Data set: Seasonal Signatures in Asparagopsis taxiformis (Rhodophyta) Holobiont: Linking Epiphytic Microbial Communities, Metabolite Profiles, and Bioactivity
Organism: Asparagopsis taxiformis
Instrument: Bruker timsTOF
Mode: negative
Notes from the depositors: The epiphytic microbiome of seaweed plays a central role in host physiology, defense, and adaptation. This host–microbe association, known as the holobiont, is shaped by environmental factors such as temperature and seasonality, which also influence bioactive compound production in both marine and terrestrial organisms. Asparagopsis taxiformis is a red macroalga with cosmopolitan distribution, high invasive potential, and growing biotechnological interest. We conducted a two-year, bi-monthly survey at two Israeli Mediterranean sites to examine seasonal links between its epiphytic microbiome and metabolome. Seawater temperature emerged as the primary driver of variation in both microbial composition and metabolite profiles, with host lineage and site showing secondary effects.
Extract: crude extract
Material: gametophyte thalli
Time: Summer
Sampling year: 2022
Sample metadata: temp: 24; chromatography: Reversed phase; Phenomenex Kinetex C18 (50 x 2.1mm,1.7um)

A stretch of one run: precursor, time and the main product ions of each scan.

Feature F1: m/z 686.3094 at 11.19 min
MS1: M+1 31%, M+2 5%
642.5735  0.26
641.5728  1.00
627.6400  0.12
626.5775  0.14
496.2814  0.14
476.2828  0.11
462.3522  0.12
324.2578  0.20
313.3014  0.12
313.2891  0.25
312.2917  0.36

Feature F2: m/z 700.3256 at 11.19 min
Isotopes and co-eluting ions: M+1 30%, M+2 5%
642.5710  0.30
641.5740  1.00
540.2769  0.06
496.2815  0.18
476.2745  0.16
436.2587  0.05
434.3140  0.06
313.2970  0.15
312.2920  0.68
312.1388  0.05
305.0095  0.04
139.0209  0.26

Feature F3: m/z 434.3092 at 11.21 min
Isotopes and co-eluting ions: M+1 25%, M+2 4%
312.2903  0.83
139.0187  1.00

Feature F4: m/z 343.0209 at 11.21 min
325.2597  1.00
297.2395  0.97

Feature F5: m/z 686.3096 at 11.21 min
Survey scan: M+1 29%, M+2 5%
642.5777  0.24
641.5732  1.00
324.2549  0.50
313.2956  0.17
312.2880  0.55
197.8821  0.16

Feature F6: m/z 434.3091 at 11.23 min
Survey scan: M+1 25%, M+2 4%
313.2910  0.73
312.2866  1.00
139.0205  0.97

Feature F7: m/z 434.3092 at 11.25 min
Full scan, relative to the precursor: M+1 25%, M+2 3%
337.3091  0.30
312.2906  1.00

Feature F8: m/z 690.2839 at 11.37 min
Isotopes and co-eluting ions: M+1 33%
642.5809  0.39
641.5711  0.21
284.2591  1.00
282.9765  0.22
216.8296  0.22
172.8443  0.26

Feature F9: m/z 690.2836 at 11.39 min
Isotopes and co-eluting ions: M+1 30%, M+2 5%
642.5703  0.14
285.2652  0.25
284.2601  1.00

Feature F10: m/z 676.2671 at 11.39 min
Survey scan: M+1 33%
352.0538  0.86
328.9951  0.81
284.2612  1.00
126.9053  0.91

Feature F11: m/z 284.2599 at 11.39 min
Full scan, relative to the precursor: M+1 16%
284.2591  0.45
221.0683  1.00

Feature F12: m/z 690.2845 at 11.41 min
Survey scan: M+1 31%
642.5822  0.13
284.2602  1.00

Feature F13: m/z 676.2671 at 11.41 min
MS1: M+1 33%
611.3243  1.00

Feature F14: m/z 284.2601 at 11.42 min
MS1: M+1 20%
221.0684  1.00

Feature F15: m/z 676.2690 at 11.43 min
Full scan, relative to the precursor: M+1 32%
284.2611  1.00
126.9052  0.88

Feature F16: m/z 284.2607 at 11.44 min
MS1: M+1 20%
221.0687  1.00
201.4055  0.40
152.9663  0.41

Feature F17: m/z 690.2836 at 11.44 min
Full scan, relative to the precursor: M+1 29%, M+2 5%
642.5786  0.10
506.2410  0.07
284.2598  1.00
284.2389  0.11

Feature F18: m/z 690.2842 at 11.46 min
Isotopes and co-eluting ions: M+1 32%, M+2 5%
550.2435  0.09
285.2617  0.20
284.2589  1.00
283.6403  0.07

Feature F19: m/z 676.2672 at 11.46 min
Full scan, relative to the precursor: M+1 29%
284.2534  0.80
173.9565  0.73
126.9058  1.00

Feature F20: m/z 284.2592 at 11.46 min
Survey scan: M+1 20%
221.0682  1.00

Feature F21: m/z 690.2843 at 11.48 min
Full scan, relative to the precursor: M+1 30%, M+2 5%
506.2538  0.06
285.2646  0.16
284.2614  1.00

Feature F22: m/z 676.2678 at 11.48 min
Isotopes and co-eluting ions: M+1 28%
126.9026  1.00

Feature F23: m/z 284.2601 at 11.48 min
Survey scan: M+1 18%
221.0697  1.00

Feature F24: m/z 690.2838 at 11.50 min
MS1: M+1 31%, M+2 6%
643.5624  0.09
642.5740  0.10
285.2659  0.14
284.2606  1.00

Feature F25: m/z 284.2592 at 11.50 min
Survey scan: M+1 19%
239.0749  0.49
221.0668  1.00

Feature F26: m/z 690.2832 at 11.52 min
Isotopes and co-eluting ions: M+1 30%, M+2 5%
438.9190  0.08
284.2600  1.00

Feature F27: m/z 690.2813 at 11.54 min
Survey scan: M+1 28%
285.2635  0.19
284.2595  1.00

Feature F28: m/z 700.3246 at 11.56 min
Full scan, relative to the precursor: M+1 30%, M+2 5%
642.5827  0.22
641.5698  0.83
540.2714  0.25
476.2770  0.56
456.2678  0.40
313.2944  0.71
312.2922  1.00
305.0027  0.23
284.9908  0.23
126.9047  0.29

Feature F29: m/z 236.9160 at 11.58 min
218.9085  1.00

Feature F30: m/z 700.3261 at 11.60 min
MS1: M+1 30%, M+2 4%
641.5751  0.61
559.8422  0.20
496.2830  0.34
476.2743  0.30
312.2913  1.00

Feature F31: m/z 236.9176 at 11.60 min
216.9110  1.00

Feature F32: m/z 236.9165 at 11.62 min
216.9077  1.00

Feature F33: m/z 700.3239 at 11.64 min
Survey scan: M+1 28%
642.5740  0.22
641.5753  0.32
516.2867  0.16
497.2822  0.18
496.2818  0.26
476.2769  0.23
476.2645  0.25
312.2924  1.00
305.0047  0.30

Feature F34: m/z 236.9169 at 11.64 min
236.9189  0.97
216.9107  1.00

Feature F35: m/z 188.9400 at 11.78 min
126.9055  1.00

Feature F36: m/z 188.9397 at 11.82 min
126.9059  1.00

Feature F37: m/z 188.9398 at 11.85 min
126.9039  1.00

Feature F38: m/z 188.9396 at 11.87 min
188.9420  0.15
126.9047  1.00

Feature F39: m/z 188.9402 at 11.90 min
126.9057  1.00

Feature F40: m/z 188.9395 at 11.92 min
126.9046  1.00

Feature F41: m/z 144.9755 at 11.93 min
144.9627  1.00

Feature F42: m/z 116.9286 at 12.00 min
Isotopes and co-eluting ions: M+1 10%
116.9287  1.00

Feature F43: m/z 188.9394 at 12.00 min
188.9368  0.29
126.9055  1.00

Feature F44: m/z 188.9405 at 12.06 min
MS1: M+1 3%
126.9053  1.00

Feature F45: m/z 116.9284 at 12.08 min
116.9290  1.00

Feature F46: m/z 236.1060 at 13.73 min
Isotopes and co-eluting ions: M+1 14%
192.1161  1.00

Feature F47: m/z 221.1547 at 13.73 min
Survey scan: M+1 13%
221.1538  1.00
156.9425  0.50

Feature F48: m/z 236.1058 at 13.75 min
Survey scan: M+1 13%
177.0917  0.94
116.9269  1.00

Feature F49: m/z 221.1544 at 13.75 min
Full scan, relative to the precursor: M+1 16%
221.1543  1.00

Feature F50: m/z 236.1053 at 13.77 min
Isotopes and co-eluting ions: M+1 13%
177.0925  1.00

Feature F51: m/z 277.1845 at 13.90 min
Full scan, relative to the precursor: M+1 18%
277.1888  1.00

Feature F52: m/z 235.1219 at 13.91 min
235.1218  0.72
177.0930  1.00
149.0962  0.63

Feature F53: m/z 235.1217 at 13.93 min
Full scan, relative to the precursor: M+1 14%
235.1229  0.57
208.1449  0.39
177.0927  1.00

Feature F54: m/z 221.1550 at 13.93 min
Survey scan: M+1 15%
221.1541  1.00

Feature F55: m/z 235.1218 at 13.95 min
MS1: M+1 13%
235.1211  1.00
177.0913  0.59

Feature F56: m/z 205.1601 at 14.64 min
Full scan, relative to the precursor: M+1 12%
205.1599  1.00
189.1286  0.05

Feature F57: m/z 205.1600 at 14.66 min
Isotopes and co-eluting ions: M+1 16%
205.1599  1.00
178.4253  0.03

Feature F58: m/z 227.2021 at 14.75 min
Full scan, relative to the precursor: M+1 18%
227.2026  1.00
188.9382  0.46

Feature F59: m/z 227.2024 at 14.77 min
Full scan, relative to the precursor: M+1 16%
227.2025  0.70
188.9408  1.00

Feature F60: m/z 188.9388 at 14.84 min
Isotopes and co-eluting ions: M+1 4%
188.9379  0.29
126.9063  1.00
114.9643  0.27

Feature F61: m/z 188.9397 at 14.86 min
126.9051  1.00

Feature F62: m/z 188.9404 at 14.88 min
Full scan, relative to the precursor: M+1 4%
126.9049  1.00

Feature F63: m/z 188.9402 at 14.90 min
126.9055  1.00
